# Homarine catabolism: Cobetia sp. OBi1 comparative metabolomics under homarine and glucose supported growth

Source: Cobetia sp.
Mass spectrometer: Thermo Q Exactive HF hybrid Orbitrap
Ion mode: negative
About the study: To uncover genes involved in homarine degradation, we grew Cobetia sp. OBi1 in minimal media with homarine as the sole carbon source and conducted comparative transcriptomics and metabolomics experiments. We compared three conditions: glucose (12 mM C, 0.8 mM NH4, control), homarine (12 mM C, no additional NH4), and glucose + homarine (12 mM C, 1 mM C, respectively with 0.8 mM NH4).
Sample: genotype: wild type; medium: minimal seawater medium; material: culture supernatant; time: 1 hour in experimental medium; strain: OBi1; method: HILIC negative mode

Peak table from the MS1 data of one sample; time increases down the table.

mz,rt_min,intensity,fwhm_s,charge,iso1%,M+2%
269.249,5.12,6.4e4,11,-,-,-
292.192,5.14,1.0e5,28,-,-,-
411.058,5.17,2.8e5,29,-,-,-
136.991,5.17,5.4e4,7,-,-,-
101.023,5.19,1.6e5,47,-,-,-
112.039,5.19,7.3e4,9,-,-,-
113.023,5.19,7.2e4,13,-,-,-
107.035,5.20,4.3e5,7,-,-,-
132.056,5.20,3.0e5,6,-,-,-
145.051,5.20,2.1e5,6,-,-,-
138.067,5.20,1.0e5,4,-,-,-
147.067,5.20,8.9e4,6,-,-,-
438.103,5.20,6.5e4,5,-,-,-
82.960,5.20,6.2e4,7,-,-,-
238.128,5.20,5.9e4,10,-,-,-
171.067,5.20,5.9e4,5,-,-,-
215.083,5.20,5.7e4,13,-,-,-
61.115,5.23,2.0e5,7,-,-,-
138.941,5.23,6.6e4,12,-,-,-
87.019,5.23,6.2e4,28,-,-,-
110.035,5.25,7.1e4,5,-,-,-
84.008,5.26,2.0e5,82,-,-,-
474.287,5.26,6.6e4,24,-,-,-
161.913,5.26,6.5e4,8,-,-,-
61.998,5.28,2.2e5,63,-,-,-
100.003,5.28,7.2e4,35,-,-,-
221.985,5.31,1.3e5,17,-,-,-
249.971,5.31,1.1e5,73,-,-,-
337.907,5.31,7.4e4,31,-,-,-
114.935,5.32,1.2e5,34,-,-,-
201.001,5.32,6.8e4,7,-,-,-
460.084,5.32,6.8e4,15,-,-,-
185.154,5.32,6.6e4,14,-,-,-
168.050,5.34,8.4e4,19,-,-,-
99.008,5.34,5.4e4,28,-,-,-
149.060,5.35,1.0e5,61,-,-,-
93.034,5.37,3.3e5,27,-,-,-
227.171,5.37,1.2e5,13,-,-,-
184.984,5.37,9.4e4,18,-,-,-
152.035,5.37,8.9e4,77,-,-,-
135.035,5.37,8.5e4,7,-,-,-
210.060,5.38,4.5e5,31,-,-,-
283.630,5.38,8.0e4,21,-,-,-
88.039,5.38,5.8e4,5,-,-,-
297.154,5.40,2.5e5,67,-,-,-
136.051,5.41,4.6e5,9,-,-,-
111.055,5.41,4.5e5,5,-,-,-
82.029,5.41,4.4e5,8,-,-,-
163.062,5.41,4.4e5,5,-,-,-
133.051,5.41,4.4e5,11,-,-,-
110.035,5.41,4.1e5,5,-,-,-
121.051,5.41,4.1e5,6,-,-,-
66.009,5.41,3.7e5,4,-,-,-
157.051,5.41,3.7e5,5,-,-,-
131.036,5.41,3.7e5,7,-,-,-
141.000,5.41,3.4e5,8,-,-,-
171.067,5.41,3.3e5,5,-,-,-
186.078,5.41,3.3e5,6,-,-,-
124.051,5.41,3.2e5,5,-,-,-
118.040,5.41,3.1e5,9,-,-,-
122.035,5.41,3.0e5,5,-,-,-
134.035,5.41,2.9e5,9,-,-,-
159.067,5.41,2.9e5,8,-,-,-
138.067,5.41,2.4e5,9,-,-,-
175.062,5.41,1.9e5,5,-,-,-
134.072,5.41,1.7e5,5,-,-,-
146.072,5.41,1.7e5,9,-,-,-
121.040,5.41,1.6e5,8,-,-,-
144.056,5.41,1.6e5,11,-,-,-
212.877,5.41,1.5e5,16,-,-,-
211.278,5.41,1.5e5,22,-,-,-
198.078,5.41,1.4e5,11,-,-,-
161.083,5.41,1.4e5,5,-,-,-
330.150,5.41,1.2e5,23,-,-,-
173.046,5.41,1.1e5,8,-,-,-
74.024,5.41,9.2e4,29,-,-,-
105.045,5.43,4.6e5,5,-,-,-
81.045,5.43,4.2e5,8,-,-,-
123.055,5.43,4.0e5,6,-,-,-
148.051,5.43,3.8e5,5,-,-,-
130.040,5.43,3.3e5,4,-,-,-
147.067,5.43,3.0e5,9,-,-,-
150.067,5.43,2.9e5,9,-,-,-
65.997,5.43,2.7e5,7,-,-,-
95.024,5.43,2.6e5,8,-,-,-
99.019,5.43,2.4e5,5,-,-,-
177.078,5.43,2.1e5,8,-,-,-
96.056,5.43,2.0e5,5,-,-,-
108.056,5.43,1.9e5,6,-,-,-
111.019,5.43,1.7e5,7,-,-,-
97.040,5.43,1.7e5,12,-,-,-
172.062,5.43,1.6e5,10,-,-,-
67.029,5.43,1.6e5,8,-,-,-
100.039,5.43,1.5e5,9,-,-,-
69.008,5.43,1.4e5,6,-,-,-
184.062,5.43,1.3e5,7,-,-,-
149.046,5.43,1.2e5,10,-,-,-
96.008,5.43,9.8e4,16,-,-,-
227.058,5.43,8.7e4,54,-,-,-
146.035,5.43,7.8e4,5,-,-,-
119.034,5.44,1.5e5,28,-,-,-
190.002,5.44,1.1e5,24,-,-,-
215.082,5.44,6.7e4,7,-,-,-
216.089,5.46,8.6e4,6,-,-,-
293.061,5.47,2.1e5,19,-,-,-
78.966,5.47,1.5e5,58,-,-,-
212.018,5.47,1.1e5,12,-,-,-
79.956,5.47,8.9e4,26,-,-,-
114.019,5.49,1.7e5,12,-,-,-
91.039,5.49,1.7e5,26,-,-,-
156.996,5.49,7.8e4,16,-,-,-
158.016,5.50,9.5e4,15,-,-,-
107.060,5.50,8.9e4,18,-,-,-
292.192,5.52,8.9e4,8,-,-,-
227.167,5.52,8.0e4,16,-,-,-
115.003,5.53,8.8e4,13,-,-,-
258.045,5.54,1.3e5,12,-,-,-
80.011,5.54,8.9e4,107,-,-,-
247.109,5.54,8.3e4,16,-,-,-
241.218,5.54,7.9e4,6,-,-,-
82.960,5.54,7.9e4,28,-,-,-
124.055,5.54,5.3e4,21,-,-,-
139.058,5.56,4.7e5,27,-,-,-
269.092,5.56,1.3e5,21,-,-,-
215.082,5.56,1.0e5,8,-,-,-
257.240,5.56,7.1e4,13,-,-,-
265.158,5.56,7.1e4,49,-,-,-
95.068,5.56,6.1e4,13,-,-,-
312.173,5.59,1.3e5,111,-,-,-
71.013,5.60,9.1e4,66,-,-,-
440.187,5.60,8.4e4,27,-,-,-
229.098,5.62,3.7e5,18,1,19,-
177.067,5.62,3.5e5,24,-,-,-
193.050,5.63,1.2e5,38,-,-,-
61.027,5.63,8.2e4,21,-,-,-
171.102,5.63,7.4e4,11,-,-,-
124.031,5.63,5.1e4,11,-,-,-
227.202,5.65,2.2e5,132,-,-,-
110.060,5.65,1.7e5,16,-,-,-
403.064,5.65,6.9e4,11,-,-,-
229.062,5.65,4.9e4,6,-,-,-
232.925,5.66,8.0e4,22,-,-,-
340.204,5.66,6.9e4,10,-,-,-
185.108,5.68,9.6e4,16,-,-,-
184.002,5.68,6.5e4,5,-,-,-
115.003,5.69,7.7e4,93,-,-,-
61.001,5.71,3.0e5,38,-,-,-
123.970,5.71,1.5e5,17,-,-,-
170.084,5.71,7.6e4,13,-,-,-
163.062,5.75,3.7e5,4,-,-,-
111.055,5.75,3.5e5,5,-,-,-
123.056,5.75,3.4e5,9,-,-,-
81.045,5.75,3.4e5,5,-,-,-
148.051,5.75,3.3e5,6,-,-,-
136.051,5.75,3.3e5,7,-,-,-
68.013,5.75,3.3e5,5,-,-,-
110.035,5.75,3.2e5,5,-,-,-
147.067,5.75,2.8e5,6,-,-,-
82.029,5.75,2.6e5,6,-,-,-
66.009,5.75,2.4e5,4,-,-,-
95.024,5.75,2.3e5,4,-,-,-
150.066,5.75,2.1e5,9,-,-,-
124.051,5.75,2.0e5,5,-,-,-
138.067,5.75,2.0e5,5,-,-,-
97.040,5.75,1.8e5,8,-,-,-
108.056,5.75,1.8e5,4,-,-,-
149.046,5.75,1.5e5,7,-,-,-
135.067,5.75,1.5e5,5,-,-,-
161.083,5.75,1.4e5,7,-,-,-
326.188,5.75,1.2e5,100,-,-,-
173.083,5.75,1.2e5,9,-,-,-
125.035,5.75,1.0e5,12,-,-,-
116.025,5.75,9.7e4,6,-,-,-
74.024,5.75,9.5e4,11,-,-,-
146.035,5.75,7.1e4,6,-,-,-
162.078,5.75,6.3e4,6,-,-,-
145.051,5.77,4.6e5,6,-,-,-
120.056,5.77,4.6e5,5,-,-,-
121.051,5.77,4.0e5,4,-,-,-
130.040,5.77,3.2e5,5,-,-,-
133.051,5.77,2.9e5,4,-,-,-
105.045,5.77,2.9e5,5,-,-,-
131.036,5.77,2.7e5,6,-,-,-
171.067,5.77,2.4e5,8,-,-,-
118.040,5.77,2.4e5,8,-,-,-
134.035,5.77,2.2e5,7,-,-,-
159.067,5.77,2.2e5,10,-,-,-
177.078,5.77,2.0e5,4,-,-,-
186.078,5.77,1.9e5,11,-,-,-
175.062,5.77,1.7e5,7,-,-,-
122.035,5.77,1.6e5,9,-,-,-
93.008,5.77,1.5e5,6,-,-,-
198.078,5.77,1.5e5,9,-,-,-
134.072,5.77,1.4e5,4,-,-,-
90.009,5.77,1.4e5,6,-,-,-
162.067,5.77,1.3e5,11,-,-,-
172.062,5.77,1.3e5,6,-,-,-
114.935,5.77,1.1e5,13,-,-,-
146.072,5.77,1.1e5,9,-,-,-
188.093,5.77,9.9e4,6,-,-,-
121.040,5.77,9.3e4,9,-,-,-
292.193,5.77,7.9e4,20,-,-,-
253.087,5.77,7.8e4,8,-,-,-
184.063,5.77,7.6e4,6,-,-,-
140.985,5.77,6.0e4,14,-,-,-
157.051,5.78,2.4e5,7,-,-,-
161.045,5.78,2.1e5,20,-,-,-
144.056,5.78,1.2e5,14,-,-,-
227.165,5.78,8.8e4,18,-,-,-
225.089,5.78,8.6e4,6,-,-,-
137.035,5.78,7.8e4,7,-,-,-
202.073,5.78,7.4e4,6,-,-,-
158.046,5.78,5.6e4,4,-,-,-
185.154,5.80,5.6e4,15,-,-,-
169.098,5.81,1.1e5,49,-,-,-
154.087,5.83,1.5e5,146,-,-,-
248.582,5.84,9.4e4,28,-,-,-
237.125,5.86,4.0e5,211,-,-,-
61.036,5.86,7.6e4,17,-,-,-
340.204,5.86,7.1e4,27,-,-,-
122.975,5.87,2.4e5,96,-,-,-
258.922,5.87,7.2e4,14,-,-,-
241.218,5.87,5.8e4,7,-,-,-
157.011,5.90,1.4e5,22,-,-,-
171.102,5.90,5.7e4,9,-,-,-
224.038,5.90,5.3e4,6,-,-,-
114.935,5.92,9.2e4,6,-,-,-
61.998,5.93,1.8e5,18,-,-,-
184.002,5.93,9.9e4,16,-,-,-
194.940,5.95,8.0e4,15,-,-,-
355.188,5.95,6.8e4,7,-,-,-
143.071,5.95,5.8e4,6,-,-,-
170.997,5.95,5.5e4,7,-,-,-
337.907,5.96,5.0e4,4,-,-,-
322.070,5.98,4.8e4,9,-,-,-
146.965,5.99,1.0e5,20,-,-,-
236.953,5.99,6.0e4,11,-,-,-
336.899,6.01,7.2e4,21,-,-,-
116.934,6.01,6.5e4,21,-,-,-
84.008,6.03,2.0e5,78,-,-,-
203.489,6.03,9.8e4,29,-,-,-
164.035,6.03,8.3e4,37,-,-,-
212.018,6.03,8.1e4,6,-,-,-
114.935,6.03,6.5e4,5,-,-,-
163.062,6.04,4.6e5,4,-,-,-
120.056,6.04,4.5e5,5,-,-,-
82.029,6.04,4.5e5,4,-,-,-
105.045,6.04,4.4e5,6,-,-,-
110.035,6.04,4.0e5,4,-,-,-
136.051,6.04,3.9e5,5,-,-,-
133.051,6.04,3.8e5,5,-,-,-
121.051,6.04,3.7e5,6,-,-,-
148.051,6.04,3.7e5,6,-,-,-
150.067,6.04,3.4e5,5,-,-,-
147.067,6.04,3.3e5,6,-,-,-
111.055,6.04,3.3e5,4,-,-,-
131.036,6.04,3.2e5,6,-,-,-
124.051,6.04,3.2e5,4,-,-,-
130.040,6.04,2.9e5,7,-,-,-
159.067,6.04,2.9e5,5,-,-,-
157.051,6.04,2.8e5,4,-,-,-
134.035,6.04,2.7e5,5,-,-,-
95.024,6.04,2.7e5,5,-,-,-
138.067,6.04,2.5e5,5,-,-,-
186.078,6.04,2.4e5,6,-,-,-
122.035,6.04,2.3e5,5,-,-,-
173.083,6.04,2.2e5,5,-,-,-
65.997,6.04,2.2e5,6,-,-,-
177.078,6.04,2.1e5,8,-,-,-
162.067,6.04,2.1e5,4,-,-,-
77.969,6.04,2.0e5,170,-,-,-
66.009,6.04,2.0e5,6,-,-,-
114.019,6.04,1.8e5,6,-,-,-
111.019,6.04,1.3e5,36,-,-,-
125.035,6.04,8.9e4,11,-,-,-
137.035,6.04,8.7e4,15,-,-,-
87.019,6.04,5.3e4,12,-,-,-
61.017,6.04,4.9e4,8,-,-,-
227.162,6.06,8.7e4,16,-,-,-
62.984,6.07,6.8e4,16,-,-,-
124.991,6.10,8.8e4,9,-,-,-
114.935,6.12,5.9e4,7,-,-,-
248.582,6.13,7.5e4,13,-,-,-
174.954,6.13,6.3e4,21,-,-,-
120.056,6.15,4.6e5,7,-,-,-
68.013,6.15,4.4e5,4,-,-,-
105.045,6.15,3.4e5,12,-,-,-
157.051,6.15,3.2e5,11,-,-,-
131.035,6.15,3.1e5,8,-,-,-
163.062,6.15,2.8e5,4,-,-,-
159.067,6.15,2.8e5,8,-,-,-
134.035,6.15,2.8e5,5,-,-,-
148.051,6.15,2.6e5,12,-,-,-
147.067,6.15,2.5e5,11,-,-,-
95.024,6.15,2.5e5,4,-,-,-
122.035,6.15,2.3e5,5,-,-,-
293.177,6.15,2.2e5,55,-,-,-
99.019,6.15,2.2e5,5,-,-,-
96.056,6.15,2.0e5,5,-,-,-
93.008,6.15,1.9e5,5,-,-,-
93.019,6.15,1.6e5,9,-,-,-
108.056,6.15,1.6e5,21,-,-,-
175.062,6.15,1.1e5,9,-,-,-
121.040,6.15,9.5e4,12,-,-,-
135.035,6.15,7.2e4,35,-,-,-
210.059,6.16,4.2e5,20,-,-,-
93.034,6.16,2.8e5,76,-,-,-
61.998,6.16,1.6e5,18,-,-,-
191.997,6.16,1.3e5,13,-,-,-
71.013,6.16,7.1e4,8,-,-,-
238.128,6.18,9.4e4,13,-,-,-
146.097,6.18,5.2e4,9,-,-,-
114.935,6.20,1.0e5,5,-,-,-
194.973,6.21,1.1e5,21,-,-,-
61.027,6.21,9.3e4,108,-,-,-
61.001,6.23,3.7e5,64,-,-,-
424.935,6.23,1.2e5,18,-,-,-
212.132,6.23,1.2e5,9,-,-,-
227.159,6.23,1.1e5,14,-,-,-
283.630,6.23,8.1e4,107,-,-,-
238.089,6.23,6.3e4,6,-,-,-
79.956,6.24,9.3e4,26,-,-,-
61.017,6.24,8.8e4,15,-,-,-
272.884,6.24,6.8e4,18,-,-,-
65.013,6.26,4.7e5,4,-,-,-
281.249,6.26,7.5e4,53,-,-,-
124.027,6.26,6.7e4,32,-,-,-
110.035,6.27,2.2e5,11,-,-,-
152.986,6.27,2.1e5,19,-,-,-
149.046,6.27,1.1e5,8,-,-,-
173.990,6.27,8.5e4,19,-,-,-
497.173,6.27,6.4e4,8,-,-,-
117.091,6.29,7.4e4,21,-,-,-
82.960,6.29,7.4e4,6,-,-,-
433.073,6.30,1.2e5,15,-,-,-
146.024,6.30,1.1e5,113,-,-,-
235.954,6.32,4.4e5,46,-,-,-
114.935,6.32,1.1e5,11,-,-,-
141.000,6.33,3.2e5,95,-,-,-
411.091,6.33,1.2e5,21,-,-,-
146.965,6.33,7.9e4,16,-,-,-
336.899,6.33,6.1e4,8,-,-,-
185.010,6.33,5.5e4,10,-,-,-
109.941,6.35,3.5e5,147,-,-,-
346.957,6.35,2.3e5,18,-,-,-
103.039,6.35,2.1e5,19,-,-,-
227.058,6.35,8.8e4,10,-,-,-
238.089,6.35,6.7e4,24,-,-,-
128.034,6.36,3.8e5,28,-,-,-
313.932,6.36,1.9e5,43,-,-,-
292.192,6.36,9.0e4,27,-,-,-
137.024,6.38,2.0e5,17,-,-,-
227.156,6.38,9.7e4,26,-,-,-
65.013,6.39,4.2e5,4,-,-,-
337.907,6.39,9.2e4,6,-,-,-
63.961,6.39,7.4e4,28,-,-,-
127.050,6.39,5.7e4,11,-,-,-
200.997,6.41,1.0e5,21,-,-,-
107.037,6.44,7.2e4,12,-,-,-
239.096,6.46,7.8e4,26,-,-,-
253.087,6.47,8.6e4,7,-,-,-
71.013,6.47,5.8e4,12,-,-,-
212.018,6.49,1.1e5,8,-,-,-
215.083,6.49,6.6e4,17,-,-,-
148.051,6.50,4.8e5,6,-,-,-
163.062,6.50,4.6e5,8,-,-,-
68.013,6.50,4.5e5,7,-,-,-
136.051,6.50,4.5e5,8,-,-,-
81.045,6.50,4.1e5,15,-,-,-
66.009,6.50,4.0e5,7,-,-,-
111.055,6.50,3.8e5,7,-,-,-
82.029,6.50,3.7e5,12,-,-,-
133.051,6.50,3.6e5,9,-,-,-
110.035,6.50,3.6e5,10,-,-,-
122.035,6.50,3.0e5,12,-,-,-
134.035,6.50,2.9e5,17,-,-,-
85.028,6.50,2.8e5,175,-,-,-
147.067,6.50,2.7e5,11,-,-,-
131.036,6.50,2.6e5,12,-,-,-
61.001,6.50,2.6e5,21,-,-,-
138.067,6.50,2.5e5,9,-,-,-
65.997,6.50,2.4e5,10,-,-,-
159.067,6.50,2.3e5,12,-,-,-
97.040,6.50,2.3e5,7,-,-,-
96.056,6.50,2.3e5,9,-,-,-
177.078,6.50,2.3e5,15,-,-,-
108.019,6.50,2.1e5,7,-,-,-
107.024,6.50,2.0e5,5,-,-,-
172.062,6.50,1.8e5,10,-,-,-
149.046,6.50,1.7e5,10,-,-,-
67.029,6.50,1.7e5,9,-,-,-
134.072,6.50,1.5e5,12,-,-,-
173.083,6.50,1.4e5,10,-,-,-
93.008,6.50,1.4e5,14,-,-,-
108.056,6.50,1.4e5,12,-,-,-
135.067,6.50,1.4e5,7,-,-,-
198.078,6.50,1.3e5,11,-,-,-
121.040,6.50,1.3e5,6,-,-,-
104.024,6.50,1.1e5,8,-,-,-
74.024,6.50,9.2e4,24,-,-,-
